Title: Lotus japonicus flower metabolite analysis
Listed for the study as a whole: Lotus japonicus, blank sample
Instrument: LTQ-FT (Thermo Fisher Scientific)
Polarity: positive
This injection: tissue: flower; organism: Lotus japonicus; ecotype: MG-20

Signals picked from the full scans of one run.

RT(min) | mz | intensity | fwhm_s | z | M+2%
15.08 | 322.148 | 8.3e3 | 3 | - | -
15.08 | 253.221 | 4.0e3 | 2 | - | -
15.13 | 324.210 | 8.4e3 | 3 | - | -
15.16 | 372.150 | 6.7e3 | 14 | - | -
15.18 | 300.106 | 1.2e4 | 9 | - | -
15.18 | 572.267 | 7.7e3 | 6 | - | -
15.18 | 577.222 | 6.4e3 | 8 | - | -
15.18 | 323.182 | 3.7e3 | 10 | - | -
15.18 | 899.205 | 2.6e3 | 14 | - | -
15.22 | 362.077 | 6.9e3 | 9 | - | -
15.25 | 324.208 | 6.0e3 | 5 | - | -
15.26 | 480.172 | 2.9e3 | 7 | - | -
15.27 | 273.095 | 1.3e3 | 10 | - | -
15.29 | 206.102 | 1.8e3 | 6 | - | -
15.32 | 229.144 | 7.2e3 | 4 | - | -
15.38 | 294.259 | 2.4e3 | 12 | - | -
15.42 | 796.274 | 9.2e3 | 10 | 1 | -
15.44 | 286.092 | 2.3e3 | 8 | - | -
15.44 | 280.248 | 1.6e3 | 13 | - | -
15.46 | 437.346 | 9.4e2 | 8 | - | -
15.47 | 353.084 | 6.6e3 | 6 | - | -
15.48 | 271.188 | 2.9e3 | 47 | - | -
15.48 | 229.143 | 8.1e2 | 4 | - | -
15.51 | 249.202 | 6.3e2 | 4 | - | -
15.53 | 436.343 | 4.4e3 | 27 | - | -
15.58 | 224.186 | 5.6e3 | 19 | - | -
15.58 | 459.219 | 2.0e3 | 8 | - | -
15.61 | 295.267 | 1.5e4 | 92 | - | -
15.62 | 798.290 | 7.9e3 | 12 | - | -
15.66 | 638.749 | 8.8e3 | 3 | - | -
15.68 | 762.303 | 1.2e4 | 10 | - | -
15.68 | 761.270 | 6.4e3 | 5 | - | -
15.68 | 533.174 | 4.0e3 | 5 | - | -
15.69 | 885.356 | 1.3e4 | 9 | 2 | -
15.69 | 513.236 | 3.8e3 | 6 | - | -
15.70 | 410.166 | 1.2e4 | 7 | - | -
15.70 | 271.098 | 7.8e3 | 9 | - | -
15.70 | 442.193 | 7.1e3 | 5 | - | -
15.70 | 769.787 | 5.6e3 | 4 | - | -
15.72 | 884.854 | 1.7e4 | 9 | - | -
15.72 | 518.205 | 1.6e4 | 13 | - | -
15.72 | 645.733 | 1.3e4 | 9 | 2 | -
15.72 | 286.069 | 9.9e3 | 9 | - | -
15.72 | 522.681 | 7.7e3 | 8 | - | -
15.72 | 517.187 | 6.9e3 | 11 | - | -
15.72 | 761.773 | 5.2e3 | 5 | - | -
15.74 | 496.210 | 4.3e3 | 5 | - | -
15.75 | 248.113 | 1.6e4 | 13 | - | -
15.75 | 289.140 | 1.3e4 | 9 | - | -
15.75 | 514.251 | 6.6e3 | 4 | - | -
15.79 | 390.640 | 1.2e4 | 16 | - | -
15.79 | 579.172 | 9.5e3 | 18 | - | -
15.81 | 250.210 | 5.8e3 | 11 | - | -
15.87 | 486.161 | 3.3e3 | 4 | - | -
15.89 | 295.150 | 5.3e3 | 8 | - | -
15.92 | 287.131 | 1.5e4 | 3 | - | -
15.97 | 294.259 | 2.0e3 | 4 | - | -
15.97 | 280.248 | 1.5e3 | 4 | - | -
16.00 | 538.128 | 1.5e4 | 5 | - | -
16.02 | 1221.994 | 1.8e3 | 2 | - | -
16.02 | 293.171 | 1.1e3 | 6 | - | -
16.06 | 322.295 | 2.9e3 | 80 | - | -
16.08 | 271.186 | 9.3e3 | 4 | - | -
16.08 | 229.145 | 9.0e3 | 4 | - | -
16.10 | 249.202 | 8.2e2 | 5 | - | -
16.12 | 253.220 | 1.9e3 | 24 | - | -
16.12 | 437.345 | 1.2e3 | 8 | - | -
16.16 | 294.259 | 2.4e3 | 14 | - | -
16.18 | 436.342 | 4.5e3 | 91 | - | -
16.19 | 324.206 | 4.7e3 | 4 | - | -
16.20 | 392.288 | 2.2e3 | 73 | - | -
16.25 | 437.346 | 1.3e3 | 6 | - | -
16.29 | 295.151 | 1.5e4 | 2 | - | -
16.29 | 284.170 | 3.3e3 | 3 | - | -
16.31 | 328.160 | 2.1e3 | 5 | - | -
16.32 | 247.128 | 1.0e4 | 2 | - | -
16.34 | 320.134 | 6.0e3 | 10 | - | -
16.36 | 324.207 | 7.0e3 | 3 | - | -
16.40 | 483.243 | 6.8e3 | 7 | - | -
16.46 | 271.189 | 1.1e4 | 3 | - | -
16.49 | 253.116 | 1.1e4 | 3 | - | -
16.58 | 883.210 | 2.7e3 | 13 | - | -
16.58 | 294.259 | 2.4e3 | 12 | - | -
16.64 | 398.076 | 4.3e3 | 10 | - | -
16.64 | 378.103 | 2.0e3 | 10 | - | -
16.66 | 285.083 | 3.0e3 | 8 | - | -
16.68 | 267.236 | 5.0e3 | 147 | - | -
16.68 | 253.220 | 2.1e3 | 47 | - | -
16.68 | 266.228 | 1.2e3 | 8 | - | -
16.71 | 324.206 | 6.3e3 | 3 | - | -
16.76 | 796.273 | 5.0e3 | 11 | 1 | -
16.78 | 280.248 | 1.7e3 | 54 | - | -
16.82 | 282.154 | 1.0e3 | 7 | - | -
16.84 | 243.243 | 1.1e3 | 7 | - | -
16.86 | 271.187 | 1.5e4 | 4 | - | -
16.86 | 437.346 | 1.5e3 | 5 | - | -
16.88 | 324.209 | 6.4e3 | 4 | - | -
16.88 | 444.148 | 1.8e3 | 6 | - | -
16.90 | 439.193 | 7.2e3 | 11 | - | -
16.91 | 240.180 | 1.0e4 | 3 | - | -
16.92 | 300.105 | 1.9e3 | 7 | - | -
16.93 | 295.150 | 1.1e4 | 10 | - | -
16.95 | 294.259 | 2.6e3 | 17 | - | -
16.95 | 249.202 | 1.0e3 | 10 | - | -
16.97 | 282.156 | 3.6e3 | 2 | - | -
16.97 | 437.346 | 1.3e3 | 10 | - | -
17.06 | 374.108 | 4.2e3 | 9 | - | -
17.10 | 266.228 | 1.5e3 | 15 | - | -
17.18 | 346.081 | 4.7e3 | 12 | - | -
17.21 | 411.663 | 4.8e3 | 6 | - | -
17.22 | 307.187 | 1.6e4 | 10 | - | -
17.22 | 607.203 | 4.5e3 | 8 | - | -
17.24 | 542.224 | 4.2e3 | 5 | - | -
17.24 | 392.288 | 2.3e3 | 7 | - | -
17.28 | 611.141 | 4.5e3 | 8 | - | -
17.31 | 285.114 | 4.7e3 | 2 | - | -
17.31 | 253.220 | 2.8e3 | 4 | - | -
17.33 | 322.295 | 2.8e3 | 5 | - | -
17.37 | 543.217 | 1.0e4 | 7 | - | -
17.39 | 538.261 | 1.0e4 | 8 | - | -
17.40 | 280.140 | 1.2e4 | 2 | - | -
17.42 | 344.065 | 3.5e3 | 9 | - | -
17.43 | 439.193 | 9.7e3 | 9 | - | -
17.43 | 305.171 | 9.6e3 | 9 | - | -
17.43 | 422.166 | 3.2e3 | 6 | - | -
17.44 | 667.746 | 9.5e3 | 5 | - | -
17.44 | 603.172 | 6.7e3 | 9 | - | -
17.44 | 283.098 | 5.3e3 | 5 | - | -
17.46 | 408.640 | 9.6e3 | 9 | - | -
17.46 | 299.600 | 4.9e3 | 8 | - | -
17.48 | 250.209 | 1.1e4 | 2 | - | -
17.59 | 372.238 | 6.4e3 | 6 | - | -
17.60 | 414.286 | 1.5e4 | 11 | - | -
17.63 | 360.202 | 1.0e4 | 9 | - | -
17.63 | 534.192 | 3.0e3 | 7 | - | -
17.66 | 485.214 | 9.4e3 | 16 | - | -
17.66 | 212.149 | 6.3e3 | 13 | - | -
17.74 | 279.156 | 7.3e3 | 3 | - | -
17.75 | 427.208 | 2.3e3 | 9 | - | -
17.77 | 241.184 | 1.0e4 | 3 | - | -
17.78 | 630.201 | 4.5e3 | 9 | - | -
17.79 | 454.171 | 1.8e4 | 9 | 1 | -
17.79 | 599.159 | 1.3e4 | 7 | 1 | -
17.81 | 488.167 | 2.4e3 | 7 | - | -
17.82 | 295.268 | 1.6e4 | 3 | - | -
17.82 | 436.342 | 2.5e3 | 17 | - | -
17.83 | 334.150 | 5.1e3 | 9 | - | -
17.84 | 552.144 | 7.7e3 | 8 | - | -
17.86 | 323.088 | 4.6e3 | 11 | - | -
17.86 | 342.140 | 4.1e3 | 10 | - | -
17.89 | 324.209 | 7.4e3 | 3 | - | -
17.91 | 294.259 | 2.1e3 | 10 | - | -
17.92 | 247.128 | 1.4e4 | 3 | - | -
17.94 | 320.134 | 2.8e3 | 15 | - | -
17.96 | 324.206 | 5.9e3 | 3 | - | -
17.96 | 322.295 | 1.8e3 | 16 | - | -
17.98 | 271.188 | 2.7e3 | 26 | - | -
17.99 | 212.149 | 3.8e3 | 11 | - | -
18.01 | 249.202 | 1.4e3 | 5 | - | -
18.04 | 217.106 | 1.7e4 | 3 | - | -
18.04 | 337.161 | 1.4e4 | 22 | - | -
18.04 | 441.208 | 7.9e3 | 8 | - | -
18.07 | 399.144 | 2.7e3 | 4 | - | -
18.07 | 338.164 | 2.0e3 | 12 | - | -
18.08 | 324.208 | 5.9e3 | 4 | - | -
18.08 | 328.139 | 1.0e4 | 9 | - | -
18.10 | 262.129 | 4.9e3 | 10 | - | -
18.11 | 365.192 | 8.3e3 | 17 | - | -
18.11 | 540.277 | 1.0e4 | 9 | 1 | -
18.11 | 545.232 | 6.8e3 | 9 | - | -
18.11 | 589.261 | 6.6e3 | 4 | - | -
18.11 | 436.343 | 2.2e3 | 6 | - | -
18.12 | 241.184 | 9.9e3 | 4 | - | -
18.17 | 444.148 | 9.0e3 | 9 | - | -
18.18 | 307.187 | 7.8e3 | 10 | - | -
18.20 | 543.217 | 1.3e4 | 7 | - | -
18.21 | 280.139 | 4.4e3 | 6 | - | -
18.25 | 271.190 | 6.8e3 | 4 | - | -
18.25 | 521.235 | 9.5e3 | 7 | - | -
18.25 | 539.265 | 6.4e3 | 7 | - | -
18.28 | 543.208 | 4.7e3 | 5 | - | -
18.29 | 546.180 | 1.4e4 | 4 | - | -
18.29 | 603.173 | 7.4e3 | 6 | - | -
18.32 | 278.138 | 7.3e3 | 5 | - | -
18.33 | 1056.406 | 1.5e4 | 5 | - | -
18.34 | 521.226 | 1.1e4 | 7 | - | -
18.35 | 261.116 | 8.1e3 | 3 | - | -
18.37 | 805.289 | 1.1e4 | 4 | - | -
18.38 | 546.180 | 1.7e4 | 8 | - | -
18.39 | 924.907 | 1.6e4 | 10 | - | -
18.39 | 926.854 | 1.8e4 | 13 | 2 | -
18.40 | 1056.904 | 1.3e4 | 7 | - | -
18.43 | 306.174 | 1.3e4 | 11 | - | -
18.43 | 537.235 | 1.2e4 | 4 | - | -
18.44 | 805.288 | 1.0e4 | 4 | - | -
18.44 | 283.098 | 7.6e3 | 6 | - | -
18.46 | 441.209 | 1.5e4 | 7 | - | -
18.49 | 603.173 | 6.4e3 | 5 | - | -
18.53 | 601.283 | 8.8e3 | 7 | - | -
18.53 | 606.239 | 6.1e3 | 6 | - | -
18.53 | 279.087 | 3.5e3 | 5 | - | -
18.56 | 397.182 | 7.4e3 | 7 | - | -
18.57 | 347.132 | 5.4e3 | 6 | - | -
18.57 | 344.066 | 4.6e3 | 4 | - | -
18.59 | 391.285 | 7.7e3 | 22 | - | -
18.59 | 322.295 | 2.3e3 | 8 | - | -
18.60 | 212.149 | 2.7e3 | 12 | - | -
18.62 | 252.217 | 9.8e3 | 18 | - | -
18.63 | 224.186 | 5.0e3 | 17 | - | -
18.65 | 253.221 | 1.4e3 | 4 | - | -
18.66 | 271.188 | 1.1e4 | 4 | - | -
18.68 | 351.140 | 3.0e3 | 5 | - | -
18.71 | 439.192 | 2.8e3 | 6 | - | -
18.72 | 296.171 | 4.0e3 | 4 | - | -
18.72 | 250.209 | 4.0e3 | 14 | - | -
18.72 | 217.105 | 2.0e3 | 8 | - | -
18.74 | 267.236 | 4.2e3 | 16 | - | -
18.76 | 295.268 | 1.2e4 | 16 | - | -
18.77 | 867.216 | 5.5e3 | 10 | - | -
18.78 | 501.206 | 9.3e3 | 6 | - | -
18.78 | 603.173 | 5.0e3 | 3 | - | -
18.79 | 408.639 | 1.5e4 | 5 | - | -
18.83 | 541.187 | 1.2e4 | 4 | - | -
18.84 | 1055.464 | 1.5e4 | 7 | - | -
18.87 | 454.195 | 8.5e3 | 3 | - | -
18.90 | 266.233 | 1.5e4 | 4 | - | -
18.96 | 1184.011 | 1.8e4 | 6 | - | -
19.04 | 283.098 | 1.3e4 | 10 | - | -
19.07 | 1055.464 | 1.6e4 | 3 | - | -
19.10 | 675.732 | 1.2e4 | 4 | - | -
19.11 | 541.187 | 1.2e4 | 5 | - | -
19.13 | 537.235 | 8.2e3 | 3 | - | -
19.17 | 408.640 | 1.5e4 | 7 | - | -
19.18 | 439.193 | 1.3e4 | 6 | - | -
19.29 | 344.065 | 4.5e3 | 9 | - | -
19.29 | 288.108 | 3.7e3 | 8 | - | -
19.36 | 322.295 | 3.5e3 | 5 | - | -
19.45 | 294.259 | 2.7e3 | 7 | - | -
19.46 | 506.187 | 4.1e3 | 7 | - | -
19.46 | 306.174 | 2.5e3 | 6 | - | -
19.52 | 271.188 | 1.2e4 | 3 | - | -
19.55 | 439.193 | 5.1e3 | 12 | - | -
19.58 | 288.107 | 5.1e3 | 3 | - | -
19.58 | 324.205 | 4.7e3 | 4 | - | -
19.58 | 306.174 | 1.4e3 | 4 | - | -
19.65 | 271.189 | 1.6e4 | 3 | - | -
19.65 | 441.208 | 1.6e4 | 10 | 1 | -
19.65 | 212.149 | 1.1e3 | 5 | - | -
19.69 | 446.164 | 2.5e3 | 5 | - | -
19.71 | 436.139 | 4.7e3 | 3 | - | -
19.83 | 411.198 | 1.2e4 | 9 | 1 | -
19.84 | 279.155 | 6.7e3 | 11 | - | -
19.84 | 416.153 | 2.5e3 | 6 | - | -
19.86 | 271.189 | 1.4e4 | 3 | - | -
19.86 | 432.151 | 2.6e3 | 15 | - | -
19.87 | 436.342 | 4.0e3 | 82 | - | -
19.89 | 611.140 | 3.0e3 | 10 | - | -
19.89 | 324.207 | 1.6e3 | 11 | - | -
19.90 | 253.221 | 4.3e3 | 3 | - | -
19.92 | 409.182 | 3.7e3 | 7 | - | -
19.94 | 500.176 | 3.3e3 | 8 | - | -
19.97 | 439.193 | 4.0e3 | 10 | - | -
19.99 | 280.248 | 9.4e2 | 4 | - | -
20.02 | 250.209 | 1.2e4 | 3 | - | -
20.03 | 434.160 | 3.7e3 | 12 | - | -
20.05 | 324.205 | 5.7e3 | 3 | - | -
20.07 | 266.228 | 1.3e3 | 4 | - | -
20.08 | 312.165 | 2.5e3 | 6 | - | -
20.11 | 288.107 | 3.8e3 | 3 | - | -
20.13 | 295.267 | 8.5e3 | 102 | - | -
20.15 | 437.345 | 1.2e3 | 4 | - | -
20.19 | 271.190 | 1.5e4 | 3 | - | -
20.24 | 282.095 | 9.7e3 | 3 | - | -
20.26 | 446.164 | 5.4e3 | 9 | - | -
20.26 | 392.288 | 2.1e3 | 38 | - | -
20.28 | 288.109 | 5.1e3 | 3 | - | -
20.33 | 455.188 | 8.3e3 | 9 | - | -
20.38 | 450.161 | 9.1e3 | 9 | - | -
20.40 | 294.259 | 2.3e3 | 12 | - | -
20.40 | 324.207 | 1.5e3 | 13 | - | -
20.41 | 746.237 | 9.2e3 | 12 | 1 | -
20.41 | 298.186 | 4.7e3 | 9 | - | -
20.41 | 281.160 | 2.5e3 | 8 | - | -
20.41 | 586.124 | 1.9e3 | 5 | - | -
20.44 | 250.129 | 7.5e3 | 13 | - | -
20.44 | 267.155 | 6.6e3 | 10 | - | -
20.48 | 272.111 | 3.4e3 | 10 | - | -
20.48 | 324.207 | 1.9e3 | 4 | - | -
20.52 | 453.172 | 4.5e3 | 9 | - | -
20.53 | 271.187 | 1.2e4 | 3 | - | -
20.54 | 409.182 | 2.6e3 | 6 | - | -
20.55 | 322.295 | 3.0e3 | 75 | - | -
20.60 | 439.192 | 1.7e4 | 9 | 1 | -
20.60 | 301.140 | 1.4e3 | 5 | - | -
20.61 | 444.148 | 4.0e3 | 5 | - | -
20.61 | 278.143 | 2.5e3 | 8 | - | -
20.64 | 294.259 | 2.6e3 | 5 | - | -
20.64 | 212.149 | 1.5e3 | 4 | - | -
20.70 | 239.149 | 1.5e4 | 3 | - | -
20.71 | 266.228 | 1.6e3 | 6 | - | -
20.72 | 324.205 | 5.7e3 | 3 | - | -
20.72 | 261.116 | 1.7e3 | 11 | - | -
20.74 | 392.288 | 2.2e3 | 20 | - | -
20.74 | 322.295 | 2.0e3 | 6 | - | -
20.83 | 278.143 | 1.6e3 | 4 | - | -
20.86 | 332.134 | 4.0e3 | 8 | - | -
20.90 | 450.153 | 2.5e3 | 4 | - | -
20.91 | 391.285 | 8.1e3 | 147 | - | -
20.92 | 284.202 | 3.6e3 | 11 | - | -
20.95 | 240.182 | 1.8e4 | 4 | - | -
20.96 | 630.202 | 1.9e3 | 4 | - | -
20.98 | 261.131 | 1.1e4 | 39 | - | -
20.98 | 506.187 | 6.0e3 | 7 | - | -
21.01 | 370.295 | 1.1e4 | 13 | - | -
21.06 | 536.198 | 5.8e3 | 8 | - | -
21.07 | 271.188 | 9.1e3 | 3 | - | -
21.12 | 426.086 | 3.6e3 | 6 | - | -
21.12 | 392.288 | 1.8e3 | 14 | - | -
21.15 | 409.181 | 4.9e3 | 9 | - | -
21.19 | 312.165 | 8.3e3 | 9 | - | -
21.19 | 284.202 | 5.0e3 | 8 | - | -
21.22 | 305.171 | 2.3e3 | 10 | - | -
21.28 | 240.178 | 1.7e4 | 2 | - | -
21.28 | 392.288 | 1.8e3 | 8 | - | -
21.30 | 286.211 | 1.8e3 | 5 | - | -
21.31 | 436.343 | 1.9e3 | 5 | - | -
21.39 | 441.208 | 4.0e3 | 8 | - | -
21.42 | 240.181 | 3.5e3 | 14 | - | -
21.50 | 436.343 | 2.8e3 | 9 | - | -
21.51 | 346.081 | 4.1e3 | 4 | - | -
21.54 | 607.204 | 1.0e4 | 6 | - | -
21.57 | 419.650 | 5.1e3 | 4 | - | -
21.58 | 545.217 | 7.2e3 | 6 | - | -
21.71 | 325.138 | 1.6e4 | 8 | - | -
21.77 | 325.113 | 1.7e4 | 3 | - | -
21.80 | 285.114 | 1.7e4 | 10 | - | -
21.81 | 811.334 | 1.5e4 | 4 | - | -
21.82 | 204.087 | 1.4e4 | 7 | - | -
21.87 | 550.713 | 1.6e4 | 7 | - | -
21.89 | 811.334 | 1.1e4 | 2 | - | -
21.91 | 543.228 | 8.7e3 | 3 | - | -
21.95 | 411.663 | 1.2e4 | 9 | - | -
21.98 | 608.206 | 3.7e3 | 4 | - | -
21.98 | 412.165 | 5.4e3 | 4 | - | -
22.00 | 607.204 | 1.1e4 | 8 | - | -
22.05 | 410.185 | 5.1e3 | 4 | - | -
22.07 | 702.331 | 5.3e3 | 8 | - | -
22.08 | 240.180 | 1.6e4 | 3 | - | -
22.11 | 239.149 | 1.8e4 | 3 | - | -
22.11 | 446.164 | 6.4e3 | 8 | - | -
22.12 | 805.206 | 7.9e3 | 7 | - | -
22.12 | 261.131 | 3.9e3 | 20 | - | -
22.14 | 279.151 | 3.4e3 | 5 | - | -
22.15 | 294.259 | 2.0e3 | 12 | - | -
22.17 | 806.209 | 2.5e3 | 5 | - | -
22.18 | 436.342 | 4.5e3 | 30 | - | -
22.20 | 420.154 | 6.5e3 | 10 | - | -
22.20 | 630.205 | 1.8e3 | 4 | - | -
22.24 | 260.113 | 1.6e4 | 3 | - | -
22.26 | 612.193 | 2.6e3 | 14 | - | -
22.26 | 279.151 | 1.7e3 | 5 | - | -
22.30 | 322.295 | 2.4e3 | 10 | - | -
22.32 | 260.113 | 1.7e4 | 5 | - | -
22.32 | 285.210 | 1.3e4 | 3 | - | -
22.38 | 324.207 | 2.1e3 | 19 | - | -
22.40 | 263.132 | 1.6e3 | 3 | - | -
22.42 | 612.193 | 1.7e3 | 4 | - | -
22.43 | 464.176 | 2.4e3 | 5 | - | -
22.45 | 239.150 | 1.5e4 | 3 | - | -
22.46 | 294.259 | 2.1e3 | 10 | - | -
22.48 | 271.187 | 1.2e4 | 3 | - | -
22.48 | 465.208 | 2.5e3 | 6 | - | -
22.48 | 441.207 | 1.6e3 | 4 | - | -
22.51 | 392.288 | 2.2e3 | 15 | - | -
22.53 | 543.240 | 2.9e3 | 5 | - | -
22.56 | 296.116 | 2.8e3 | 7 | - | -
22.57 | 271.189 | 1.2e4 | 3 | - | -
22.61 | 361.147 | 3.1e3 | 7 | - | -
22.64 | 749.357 | 5.1e3 | 4 | - | -
22.65 | 260.114 | 1.4e4 | 3 | - | -
22.67 | 478.126 | 1.7e4 | 3 | - | -
22.67 | 394.171 | 8.9e3 | 4 | - | -
22.67 | 804.364 | 1.3e4 | 7 | 1 | -
22.67 | 809.318 | 5.1e3 | 6 | - | -
22.68 | 439.229 | 5.9e3 | 7 | - | -
22.68 | 261.131 | 2.5e3 | 15 | - | -
22.74 | 303.155 | 1.8e3 | 5 | - | -
22.76 | 322.295 | 2.6e3 | 7 | - | -
22.79 | 266.228 | 1.4e3 | 4 | - | -
22.82 | 253.220 | 3.1e3 | 5 | - | -
22.82 | 332.134 | 1.7e3 | 6 | - | -
22.84 | 261.131 | 2.1e3 | 7 | - | -
22.85 | 294.259 | 2.9e3 | 12 | - | -
22.88 | 392.288 | 2.2e3 | 9 | - | -
22.90 | 280.156 | 5.5e3 | 3 | - | -
22.90 | 475.177 | 6.3e3 | 9 | - | -
22.93 | 446.164 | 5.3e3 | 8 | - | -
22.97 | 256.176 | 8.0e3 | 45 | - | -
22.97 | 351.140 | 5.9e3 | 11 | - | -
23.00 | 250.209 | 1.1e4 | 3 | - | -
